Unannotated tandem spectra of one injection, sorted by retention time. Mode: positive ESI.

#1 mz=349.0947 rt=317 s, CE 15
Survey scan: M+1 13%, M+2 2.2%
Product m/z|INTENSITY
135.068|6
136.078|8
181.055|8
190.021|6
205.034|8
209.048|100
210.050|27
218.016|11
246.014|28
247.014|8
261.042|7
262.031|36
263.039|71
264.043|21
275.040|36
287.034|12
287.043|12
288.045|12
289.055|62
290.057|19
330.081|6
349.096|44

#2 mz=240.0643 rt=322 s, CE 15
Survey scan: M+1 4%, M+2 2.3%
Product m/z|INTENSITY
103.054|37
105.072|90
128.062|65
135.908|40
141.070|42
149.038|37
151.077|73
153.018|52
155.087|88
155.954|81
157.068|48
159.118|100
160.883|40
164.047|37
171.034|73
177.126|40
183.078|38
194.156|98
197.170|62
198.095|54
201.062|62
232.032|77

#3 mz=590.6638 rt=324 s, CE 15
Product m/z|INTENSITY
143.119|25
147.046|27
177.106|33
180.103|29
182.868|25
209.101|40
286.196|24
290.185|26
324.817|29
369.149|30
386.174|25
416.294|37
416.302|77
422.020|49
498.027|26
517.889|30
534.774|25
543.792|27
545.342|57
569.990|30
571.325|26
590.663|100

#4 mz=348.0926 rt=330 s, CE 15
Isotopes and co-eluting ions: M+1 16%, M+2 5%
Product m/z|INTENSITY
112.994|22
147.997|31
161.071|25
181.072|21
187.073|24
188.837|29
204.835|33
209.046|23
209.050|21
209.870|21
219.985|29
234.115|24
245.017|20
250.842|21
262.038|27
263.046|29
275.046|22
289.053|49
289.061|54
319.099|25
323.844|29
348.092|100

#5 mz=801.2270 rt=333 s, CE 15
Product m/z|INTENSITY
129.101|63
199.157|31
228.132|31
370.150|26
493.769|52
497.741|32
530.284|31
557.735|40
569.822|28
571.685|31
599.901|27
646.621|26
709.145|33
717.298|32
735.863|46
735.882|50
745.351|28
777.755|32
784.571|36
788.673|64
790.638|37
798.394|100

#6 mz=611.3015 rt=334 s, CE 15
Product m/z|INTENSITY
118.068|58
159.093|42
202.010|51
209.090|36
212.118|44
230.033|36
315.141|33
332.105|36
422.035|32
435.220|32
499.291|32
512.532|42
514.262|34
529.249|55
531.944|47
570.282|56
586.304|38
590.754|44
596.596|100
600.628|36
601.199|38
605.671|56

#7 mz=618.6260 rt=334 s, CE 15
Product m/z|INTENSITY
129.104|34
131.995|37
136.078|49
209.126|28
238.159|37
292.122|35
308.081|42
315.171|33
327.065|31
369.132|58
381.242|40
409.177|34
412.743|33
414.987|31
485.234|33
493.592|35
496.273|35
512.074|34
513.315|32
596.777|45
597.256|76
609.324|100

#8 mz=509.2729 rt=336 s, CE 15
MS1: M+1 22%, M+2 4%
Product m/z|INTENSITY
102.017|3
118.885|4
119.923|3
120.080|4
122.989|6
176.833|4
187.988|4
218.262|3
267.056|3
271.062|3
301.280|3
321.814|3
333.204|3
358.143|3
389.734|4
398.431|3
410.198|3
433.494|3
434.417|3
439.087|3
451.762|4
509.272|100

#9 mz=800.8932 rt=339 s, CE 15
Product m/z|INTENSITY
110.072|65
155.911|50
157.061|53
162.105|62
185.093|65
324.135|54
339.200|53
419.184|49
584.804|72
633.941|74
643.820|64
644.562|53
693.020|53
708.968|61
711.643|58
712.309|58
717.711|100
729.354|58
731.349|64
747.856|67
752.983|58
782.405|55

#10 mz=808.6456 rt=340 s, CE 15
Product m/z|INTENSITY
110.070|59
136.076|100
199.071|31
209.103|30
235.120|80
281.111|29
419.238|35
437.251|88
468.190|29
490.281|31
556.647|29
562.766|31
645.369|46
647.287|32
767.670|35
773.424|41
776.094|58
799.902|29
802.142|49
802.427|29
804.625|32
806.278|52

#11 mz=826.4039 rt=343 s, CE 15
Product m/z|INTENSITY
136.079|61
591.998|56
738.125|48
739.729|58
741.013|67
751.540|73
759.686|63
766.869|65
787.177|50
791.045|55
809.839|53
812.846|57
817.630|49
821.054|51
822.261|48
822.825|52
822.849|47
822.906|64
823.129|82
823.445|64
824.605|100
826.411|80

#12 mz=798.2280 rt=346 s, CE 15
Product m/z|INTENSITY
136.076|59
585.038|49
630.967|54
663.829|37
670.322|51
671.023|41
676.352|42
679.695|62
689.739|38
694.687|38
717.368|53
748.767|43
755.569|43
762.363|44
774.217|49
774.865|41
781.384|39
787.883|92
793.633|100
794.151|55
794.903|54
795.252|51

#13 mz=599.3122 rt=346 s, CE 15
Product m/z|INTENSITY
110.074|13
120.085|28
173.124|18
187.084|9
193.100|18
217.136|12
227.065|13
283.105|11
329.168|14
457.177|11
479.802|11
483.769|9
508.735|13
516.314|9
541.412|10
550.275|13
550.286|11
561.340|17
583.024|10
587.291|12
590.229|12
599.316|100

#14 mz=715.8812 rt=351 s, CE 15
Product m/z|INTENSITY
120.081|74
129.103|100
132.080|63
141.103|51
155.118|95
159.091|49
270.123|62
611.321|49
650.361|70
656.776|77
658.339|65
663.319|49
677.854|72
690.640|49
694.031|81
696.052|56
696.323|59
703.023|51
703.137|48
703.531|48
705.005|50
707.384|53

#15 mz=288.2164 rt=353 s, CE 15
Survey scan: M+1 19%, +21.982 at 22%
Product m/z|INTENSITY
105.072|42
106.978|38
117.068|56
131.085|54
137.059|39
144.053|63
144.103|63
145.065|49
153.057|100
159.122|66
161.060|62
161.097|45
170.085|43
173.095|40
175.075|44
190.985|40
203.069|67
241.060|56
246.098|50
253.195|56
274.073|39
288.218|45

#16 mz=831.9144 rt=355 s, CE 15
Product m/z|INTENSITY
120.082|100
233.168|31
291.117|29
295.206|46
368.210|94
377.212|54
447.220|75
457.228|36
560.336|31
561.577|37
570.637|37
616.008|37
654.019|73
688.815|32
693.941|36
749.749|48
754.660|34
756.261|49
770.968|31
802.789|32
825.578|31
827.519|39

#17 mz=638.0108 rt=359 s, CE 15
Product m/z|INTENSITY
120.080|100
129.101|60
129.106|42
169.098|54
201.037|31
213.139|39
234.167|35
331.062|31
374.192|35
411.278|32
444.159|32
499.251|36
530.291|53
536.087|47
536.263|40
548.228|35
588.310|42
598.801|31
605.655|30
611.633|38
611.828|32
631.814|42

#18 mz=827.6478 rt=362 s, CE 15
Product m/z|INTENSITY
120.081|18
129.103|26
173.128|15
217.138|10
768.231|14
769.414|12
787.416|21
787.431|26
787.615|40
787.629|68
787.824|100
787.835|40
787.962|18
788.018|81
788.035|62
788.220|30
788.236|21
788.427|32
789.025|13
804.416|11
818.689|12
827.649|77

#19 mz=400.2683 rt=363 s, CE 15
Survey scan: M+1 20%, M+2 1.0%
Product m/z|INTENSITY
118.074|14
126.094|18
135.047|18
144.101|23
146.061|16
147.070|15
161.132|40
162.116|16
162.138|16
172.219|17
214.027|16
222.059|16
225.080|30
225.147|71
232.017|17
235.113|42
239.146|24
267.122|17
280.135|19
283.128|18
330.098|17
400.268|100

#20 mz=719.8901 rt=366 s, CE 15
Product m/z|INTENSITY
118.087|21
136.076|100
159.112|31
171.075|23
210.128|26
339.167|19
343.282|72
349.182|20
511.288|29
515.786|19
516.276|50
525.284|27
577.334|23
587.560|25
595.306|31
602.808|35
652.343|49
652.846|54
685.384|45
701.332|19
707.642|19
707.684|19

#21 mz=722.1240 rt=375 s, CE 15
Product m/z|INTENSITY
120.082|58
135.119|61
199.114|50
342.131|46
351.174|50
368.211|48
370.203|39
417.251|58
419.107|46
456.739|47
481.292|40
486.253|50
507.333|44
563.222|44
588.153|39
627.177|100
647.492|51
648.079|64
664.512|45
700.294|47
702.749|39
720.151|63

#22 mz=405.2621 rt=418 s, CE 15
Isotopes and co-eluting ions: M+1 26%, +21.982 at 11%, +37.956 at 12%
Product m/z|INTENSITY
148.992|57
151.074|47
159.116|50
161.096|44
183.113|53
184.066|50
184.073|45
185.109|47
191.969|48
197.136|47
209.116|100
235.064|53
250.057|87
253.069|95
267.976|45
275.059|61
316.994|47
324.206|45
361.097|45
369.240|65
388.127|50
405.263|45

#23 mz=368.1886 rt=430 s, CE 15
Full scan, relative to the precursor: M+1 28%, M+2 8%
Product m/z|INTENSITY
105.070|86
132.012|74
136.987|88
142.081|66
143.086|50
145.098|43
155.087|100
169.102|50
171.118|54
180.136|51
207.115|46
221.061|50
236.142|54
268.141|43
271.175|50
281.146|43
287.204|47
308.856|54
309.152|66
327.108|76
330.153|46
336.212|47

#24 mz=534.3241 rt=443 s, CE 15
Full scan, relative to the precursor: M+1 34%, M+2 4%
Product m/z|INTENSITY
132.044|34
183.949|44
188.077|67
208.051|41
210.186|38
214.990|38
251.004|34
275.197|38
302.979|45
302.990|45
305.236|45
305.278|41
305.971|40
311.052|39
312.145|34
359.259|40
361.276|35
364.865|45
395.212|52
469.077|47
485.669|100
498.149|35

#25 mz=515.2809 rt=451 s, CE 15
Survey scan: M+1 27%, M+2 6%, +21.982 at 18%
Product m/z|INTENSITY
142.939|43
149.021|42
162.113|46
192.022|63
248.176|45
263.012|46
296.142|43
299.204|67
305.106|58
314.144|58
318.069|69
325.230|58
340.287|40
341.171|39
343.235|100
343.954|70
345.158|69
394.235|51
394.907|45
413.133|48
459.175|52
474.235|52

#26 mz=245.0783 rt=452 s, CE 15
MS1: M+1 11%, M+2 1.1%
Product m/z|INTENSITY
111.000|30
128.064|23
128.839|23
137.879|30
141.045|20
157.824|34
157.885|22
158.032|19
170.950|35
175.121|20
180.780|21
183.068|44
186.093|20
189.988|26
208.131|21
211.063|100
212.065|40
219.157|29
223.913|22
228.129|24
229.030|26
245.076|70

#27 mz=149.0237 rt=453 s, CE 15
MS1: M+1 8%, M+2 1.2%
Product m/z|INTENSITY
121.029|100
124.969|74

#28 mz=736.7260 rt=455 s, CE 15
Product m/z|INTENSITY
156.042|75
253.034|59
253.160|55
320.089|75
327.115|70
338.243|57
342.169|52
453.252|66
472.205|61
561.292|100
593.897|95
605.624|55
607.125|57
618.287|52
632.433|66
635.657|52
641.266|77
659.052|55
666.313|55
673.357|68
691.657|73
719.066|73

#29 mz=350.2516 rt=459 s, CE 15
Product m/z|INTENSITY
115.093|79
135.079|41
155.091|62
157.103|38
161.133|44
165.002|44
169.904|94
174.058|54
183.048|48
191.071|100
191.077|80
215.179|44
224.062|44
238.074|46
256.044|51
263.098|83
267.051|84
269.109|100
269.179|57
277.068|79
333.221|46
335.234|38

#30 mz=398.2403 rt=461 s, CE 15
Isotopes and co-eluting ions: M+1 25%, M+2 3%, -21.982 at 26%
Product m/z|INTENSITY
398.241|100

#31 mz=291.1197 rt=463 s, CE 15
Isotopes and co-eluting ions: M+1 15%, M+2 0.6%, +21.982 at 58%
Product m/z|INTENSITY
128.014|68
138.069|38
148.018|50
154.904|56
166.086|58
167.037|30
168.074|34
172.988|52
174.011|100
175.007|28
179.087|30
204.023|38
213.015|28
221.071|48
223.173|52
237.163|44
250.163|48
250.203|68
273.118|72
277.188|62
277.220|64
289.074|32

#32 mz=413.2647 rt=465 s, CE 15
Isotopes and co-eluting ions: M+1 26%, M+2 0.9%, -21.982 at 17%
Product m/z|INTENSITY
124.089|1
137.933|1
156.081|1
171.117|1
177.904|1
183.226|1
191.140|1
207.870|1
212.858|1
214.964|1
230.291|1
260.769|1
272.837|1
275.820|1
283.051|1
289.022|1
290.161|1
294.197|1
298.736|1
329.296|1
404.874|1
413.266|100

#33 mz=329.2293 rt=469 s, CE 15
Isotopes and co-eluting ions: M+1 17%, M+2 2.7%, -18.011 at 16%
Product m/z|INTENSITY
102.948|7
116.992|7
133.032|5
134.068|5
146.058|8
149.085|6
168.081|6
172.072|12
183.877|6
184.062|9
193.050|6
209.085|13
209.115|6
236.075|10
245.050|20
254.250|9
282.728|13
295.251|8
311.916|8
316.755|100
316.932|22
329.231|31

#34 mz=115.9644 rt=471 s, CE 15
Product m/z|INTENSITY
105.266|100

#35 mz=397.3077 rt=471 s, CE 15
Product m/z|INTENSITY
117.002|33
122.107|32
129.067|45
145.100|32
169.100|46
173.093|33
196.080|29
209.083|36
212.121|33
212.153|44
225.170|30
229.158|32
237.165|29
242.163|37
261.043|46
265.194|29
290.304|51
308.152|45
343.083|29
379.304|33
381.302|57
397.308|100

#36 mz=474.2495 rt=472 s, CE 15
Product m/z|INTENSITY
213.097|53
237.966|53
252.872|100
282.037|57
311.007|57
312.183|83
317.838|91
326.734|55
329.718|74
332.981|59
348.839|58
358.326|53
362.775|54
363.097|54
425.662|57
432.085|79
439.268|68
442.802|59
443.206|97
454.336|88
457.337|62
471.238|83

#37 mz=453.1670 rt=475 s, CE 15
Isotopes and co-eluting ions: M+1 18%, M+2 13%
Product m/z|INTENSITY
119.086|47
123.164|38
161.129|45
162.135|63
173.021|43
187.113|38
264.023|39
267.220|57
267.911|40
282.012|45
329.100|40
337.174|40
363.877|41
375.198|45
410.131|38
412.308|45
413.142|47
413.260|100
415.277|45
438.338|49
439.294|73
446.216|43

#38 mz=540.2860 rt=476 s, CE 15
Product m/z|INTENSITY
164.930|28
189.959|22
208.053|21
240.875|26
246.267|54
290.930|32
317.118|26
347.797|28
354.269|33
355.187|28
364.250|36
365.271|59
368.804|38
391.748|29
403.729|31
441.074|42
446.716|29
488.250|25
493.203|32
499.338|29
506.811|31
540.288|100

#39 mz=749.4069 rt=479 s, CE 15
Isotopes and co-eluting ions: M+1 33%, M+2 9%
Product m/z|INTENSITY
308.963|27
379.125|30
379.418|38
396.026|43
411.796|33
451.217|32
468.221|59
489.120|49
514.509|70
519.143|33
530.928|31
579.802|32
630.693|35
632.998|51
660.336|51
688.383|70
721.208|31
728.032|62
730.409|89
731.934|85
732.726|100
747.429|38

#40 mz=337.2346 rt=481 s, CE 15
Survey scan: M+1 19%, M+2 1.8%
Product m/z|INTENSITY
100.894|25
103.141|30
106.090|28
113.085|29
127.999|36
132.166|26
145.101|25
203.882|26
205.822|31
211.085|25
211.950|27
214.990|30
215.109|26
216.082|25
223.127|35
236.005|32
244.938|27
251.094|27
283.773|32
324.982|39
333.678|27
337.234|100

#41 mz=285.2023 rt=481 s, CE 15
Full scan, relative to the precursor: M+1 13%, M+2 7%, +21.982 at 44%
Product m/z|INTENSITY
106.086|100
109.104|5
115.057|5
129.068|5
143.107|5
143.960|5
156.935|7
164.915|7
175.148|5
181.102|6
186.999|5
203.134|5
206.857|5
226.221|21
227.200|49
228.204|6
229.091|6
250.730|7
254.229|5
270.242|15
270.249|6
285.202|27

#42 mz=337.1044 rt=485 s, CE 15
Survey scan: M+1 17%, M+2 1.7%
Product m/z|INTENSITY
156.038|14
163.967|13
190.244|17
210.144|19
212.109|18
225.100|18
227.101|18
231.880|13
242.975|15
245.971|14
258.119|20
263.935|13
268.705|14
275.876|18
305.975|15
306.060|13
306.785|14
310.132|18
310.728|20
311.033|16
312.008|17
337.104|100

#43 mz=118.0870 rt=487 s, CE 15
Product m/z|INTENSITY
118.088|100

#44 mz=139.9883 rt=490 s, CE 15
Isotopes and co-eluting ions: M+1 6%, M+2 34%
Product m/z|INTENSITY
100.956|100

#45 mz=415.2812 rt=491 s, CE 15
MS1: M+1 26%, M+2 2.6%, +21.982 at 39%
Product m/z|INTENSITY
125.976|24
130.084|18
135.094|36
143.083|18
145.009|18
156.981|21
165.054|29
187.004|19
191.073|18
212.058|33
303.065|18
303.232|20
306.778|18
317.108|37
330.169|39
333.935|29
357.203|87
396.226|100
398.137|24
398.231|25
399.324|22
413.482|18

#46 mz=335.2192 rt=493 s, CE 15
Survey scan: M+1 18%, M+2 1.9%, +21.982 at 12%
Product m/z|INTENSITY
116.992|32
138.852|44
149.892|47
168.089|32
169.033|40
183.022|30
190.049|32
197.113|38
197.857|35
199.779|42
207.013|37
219.039|42
231.039|60
247.122|31
250.248|47
262.803|41
291.323|45
295.993|41
307.670|36
318.913|37
331.994|35
335.219|100

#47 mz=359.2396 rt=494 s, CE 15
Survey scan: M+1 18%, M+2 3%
Product m/z|INTENSITY
168.894|2
184.893|2
186.908|3
214.046|2
224.030|3
232.078|4
266.201|3
299.277|1
302.111|1
312.326|2
320.224|3
331.109|3
347.367|4
351.292|2
359.239|100

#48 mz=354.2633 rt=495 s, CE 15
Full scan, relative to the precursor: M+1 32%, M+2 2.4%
Product m/z|INTENSITY
157.965|71
164.871|51
171.116|100
179.074|94
183.077|43
183.119|57
187.146|60
188.156|43
193.064|77
226.223|94
252.999|46
254.863|80
267.029|54
267.175|60
274.984|43
283.179|57
285.855|60
288.045|71
305.050|49
313.180|43
326.303|60
354.265|54

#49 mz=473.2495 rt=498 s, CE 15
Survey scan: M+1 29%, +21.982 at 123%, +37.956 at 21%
Product m/z|INTENSITY
123.083|15
130.993|11
138.997|17
199.022|39
257.223|9
283.824|10
300.199|9
328.983|18
335.224|8
338.391|9
345.199|12
371.154|11
377.446|12
385.089|10
385.190|15
400.768|13
405.698|28
408.866|11
409.171|17
422.403|8
436.519|27
473.248|100

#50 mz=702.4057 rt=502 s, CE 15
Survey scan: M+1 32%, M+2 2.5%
Product m/z|INTENSITY
227.202|3
228.203|1
304.907|1
371.225|1
383.188|1
432.464|1
466.798|1
502.243|1
518.369|1
546.736|1
583.730|1
598.986|1
602.615|1
659.120|1
667.372|1
681.392|2
681.721|1
687.081|1
694.307|1
695.630|1
698.071|1
702.404|100

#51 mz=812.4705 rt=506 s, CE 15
Product m/z|INTENSITY
132.164|1
227.201|2
285.233|1
299.977|1
323.166|1
345.919|1
567.085|1
648.045|1
659.934|1
672.225|1
679.695|1
688.950|1
724.421|1
733.414|1
746.419|2
746.431|5
746.932|2
747.425|1
747.571|1
748.767|1
799.865|1
812.470|100

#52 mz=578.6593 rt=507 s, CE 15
Product m/z|INTENSITY
227.195|4
243.121|5
276.792|4
338.843|7
343.318|5
382.823|6
394.122|4
446.889|11
451.390|5
456.861|7
473.794|7
492.073|6
505.400|6
514.493|7
529.035|7
534.639|6
534.968|6
548.317|4
549.647|25
560.686|21
567.616|6
578.657|100

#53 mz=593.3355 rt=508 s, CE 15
Product m/z|INTENSITY
227.200|8
227.208|3
257.136|3
292.074|4
346.860|7
349.185|3
416.244|4
419.272|6
437.235|3
443.072|5
445.247|3
485.874|3
533.205|5
547.077|3
549.303|11
549.316|11
549.650|4
549.979|9
552.801|5
552.919|6
578.092|3
593.337|100

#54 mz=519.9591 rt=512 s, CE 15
Product m/z|INTENSITY
104.109|54
154.132|62
164.930|69
179.067|51
185.079|74
192.075|64
262.870|54
263.167|85
263.197|49
279.825|67
293.174|87
326.841|64
338.844|46
345.333|46
365.220|69
379.158|51
397.312|69
408.778|49
438.164|56
441.156|46
456.170|100
502.101|67

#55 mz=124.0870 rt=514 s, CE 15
Product m/z|INTENSITY
100.076|77
108.085|69
112.908|73
116.843|100
118.973|65
121.149|61
122.058|81

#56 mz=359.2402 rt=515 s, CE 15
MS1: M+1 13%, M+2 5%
Product m/z|INTENSITY
117.072|4
117.959|5
168.894|4
170.101|7
172.992|4
180.905|8
206.024|4
247.242|5
265.873|4
268.295|31
302.151|4
317.212|6
318.175|5
319.239|8
334.079|4
341.354|4
342.064|4
359.239|100

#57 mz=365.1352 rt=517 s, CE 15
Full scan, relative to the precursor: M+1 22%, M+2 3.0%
Product m/z|INTENSITY
116.919|3
149.095|4
173.225|4
189.846|3
202.823|3
222.123|3
224.108|3
243.098|4
250.233|3
258.033|3
265.716|3
266.112|7
280.328|3
300.839|3
303.864|3
327.112|2
331.909|6
344.383|4
344.838|3
348.113|4
362.969|3
365.135|100

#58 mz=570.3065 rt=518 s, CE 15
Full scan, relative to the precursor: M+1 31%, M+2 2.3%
Product m/z|INTENSITY
111.043|1
182.863|2
185.081|2
242.847|1
287.143|2
315.176|2
350.182|2
361.261|1
381.725|2
394.829|1
419.221|1
433.362|2
434.814|2
463.248|2
472.244|1
479.249|2
480.251|2
503.980|1
504.268|1
518.767|2
547.307|2
570.306|100

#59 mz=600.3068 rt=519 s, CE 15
Product m/z|INTENSITY
106.952|94
191.148|56
213.185|40
224.033|42
230.148|46
274.773|42
284.015|56
289.132|40
324.061|48
355.135|92
374.304|40
412.402|56
429.202|44
429.284|54
456.300|56
457.294|58
461.251|52
481.181|100
482.205|44
500.740|50
501.816|58
546.088|58

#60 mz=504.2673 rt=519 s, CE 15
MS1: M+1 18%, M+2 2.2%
Product m/z|INTENSITY
104.108|4
111.037|3
125.003|2
134.972|2
140.081|4
169.082|2
184.074|3
220.050|2
227.862|2
243.122|3
243.128|2
270.059|2
276.046|2
288.163|2
292.193|3
326.844|3
328.854|3
347.169|3
375.198|4
392.894|3
417.069|4
504.269|100

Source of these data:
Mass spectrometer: Waters SYNAPT G2-S
